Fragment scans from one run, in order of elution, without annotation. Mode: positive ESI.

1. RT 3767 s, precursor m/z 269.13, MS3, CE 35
#peak_mz|I(rel)
166.088|3
167.007|3
212.110|19
213.138|100
253.222|7
254.480|4

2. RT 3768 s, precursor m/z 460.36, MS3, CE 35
#peak_mz|I(rel)
206.109|12
322.497|7
340.354|24
364.229|4
382.474|10
386.388|2
394.306|5
424.344|26
442.365|100

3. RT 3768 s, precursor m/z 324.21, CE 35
#peak_mz|I(rel)
212.158|2
268.136|100
306.237|2

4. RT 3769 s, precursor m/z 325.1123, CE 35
#peak_mz|I(rel)
128.133|4
162.850|7
187.989|4
213.131|3
215.064|4
233.134|5
236.015|7
260.305|4
266.251|3
268.099|23
269.152|100
270.154|19
272.053|24
288.725|5
289.970|77
295.247|3
307.312|6
308.166|36

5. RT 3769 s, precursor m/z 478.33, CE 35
#peak_mz|I(rel)
340.316|9
424.425|2
442.292|14
460.437|100
461.353|2

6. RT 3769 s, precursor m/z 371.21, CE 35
#peak_mz|I(rel)
146.945|8
208.968|3
221.138|4
227.056|4
239.070|4
248.775|4
270.955|4
281.140|100
298.214|4
301.171|4
306.957|6
311.147|6
335.174|20
350.070|6
352.683|12
353.307|91
354.147|5
361.981|8

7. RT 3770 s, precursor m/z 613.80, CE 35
#peak_mz|I(rel)
313.940|18
333.200|14
359.129|14
372.220|22
432.386|15
484.333|25
510.600|11
513.699|13
522.788|13
525.281|11
526.304|28
550.371|16
560.757|12
563.945|34
567.177|12
569.412|11
595.249|100
596.345|56

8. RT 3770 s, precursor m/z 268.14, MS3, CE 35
#peak_mz|I(rel)
212.158|100
252.249|5

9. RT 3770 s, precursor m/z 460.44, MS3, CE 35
#peak_mz|I(rel)
206.161|15
340.340|25
382.306|5
394.183|9
406.297|4
424.291|15
442.417|100

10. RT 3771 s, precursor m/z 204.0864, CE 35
#peak_mz|I(rel)
95.995|15
96.996|3
113.983|71
125.918|22
127.015|4
137.924|28
143.942|16
144.987|2
150.033|8
156.019|19
162.055|2
167.982|100
186.056|40

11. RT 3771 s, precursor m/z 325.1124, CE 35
#peak_mz|I(rel)
152.850|6
163.887|6
182.104|4
214.111|4
215.103|4
228.992|7
232.959|6
236.068|8
253.903|4
262.100|3
264.216|6
268.248|20
269.182|100
270.154|31
272.288|7
289.936|81
295.136|5
307.968|34

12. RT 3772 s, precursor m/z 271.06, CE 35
#peak_mz|I(rel)
109.047|5
121.102|6
152.954|17
161.195|6
162.975|9
191.143|7
198.999|5
203.161|6
204.990|12
211.129|9
215.121|7
225.146|6
229.141|12
229.911|7
234.881|22
241.048|7
243.247|9
253.172|100

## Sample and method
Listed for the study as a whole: food metagenome, blank sample
MS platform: LTQ-FT (Thermo Fisher Scientific)
Run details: food: Honey; organism: food metagenome
Study: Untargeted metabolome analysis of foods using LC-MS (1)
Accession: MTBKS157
